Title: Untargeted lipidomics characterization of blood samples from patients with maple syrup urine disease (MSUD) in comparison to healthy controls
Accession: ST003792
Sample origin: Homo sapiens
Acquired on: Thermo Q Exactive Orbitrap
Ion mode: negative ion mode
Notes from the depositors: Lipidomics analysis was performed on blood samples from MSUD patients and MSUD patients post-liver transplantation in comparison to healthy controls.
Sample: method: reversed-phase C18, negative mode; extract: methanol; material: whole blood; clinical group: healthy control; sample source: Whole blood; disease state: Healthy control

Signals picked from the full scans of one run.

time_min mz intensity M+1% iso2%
4.65 397.1492 1.5e4 - -
4.66 408.1909 2.7e4 - -
4.66 595.5427 2.2e4 - -
4.66 773.6345 1.7e4 - -
4.66 341.1461 1.5e4 - -
4.67 613.3958 1.6e4 - -
4.67 248.0801 1.6e4 - -
4.67 275.1504 1.4e4 - -
4.67 134.8637 1.4e4 - -
4.67 198.1130 1.3e4 - -
4.68 357.0597 9.5e4 16 33
4.68 297.0472 2.6e4 - -
4.68 286.9691 2.1e4 - -
4.68 288.9957 1.8e4 - -
4.68 869.6763 1.8e4 - -
4.68 298.2473 1.7e4 - -
4.68 321.0830 2.1e5 14 -
4.68 193.8535 2.3e4 - -
4.68 143.8673 2.1e4 - -
4.68 166.8342 2.0e4 - -
4.68 231.1237 1.7e4 - -
4.68 315.2543 1.7e4 - -
4.68 179.9547 1.6e4 - -
4.68 271.1555 1.6e4 - -
4.68 261.0618 1.5e4 - -
4.69 341.1094 8.5e4 - -
4.69 512.3619 1.7e4 - -
4.69 195.9326 1.4e4 - -
4.70 219.9774 3.4e4 - -
4.70 203.9995 2.7e4 - -
4.70 240.9690 2.2e4 - -
4.70 213.9261 1.6e4 - -
4.70 171.0141 1.4e4 - -
4.70 214.9238 1.4e4 - -
4.70 404.1048 1.3e4 - -
4.71 401.1305 2.5e4 - -
4.71 194.9551 2.5e4 - -
4.71 247.0136 2.2e4 - -
4.71 243.9532 1.8e4 - -
4.71 192.9944 1.3e4 - -
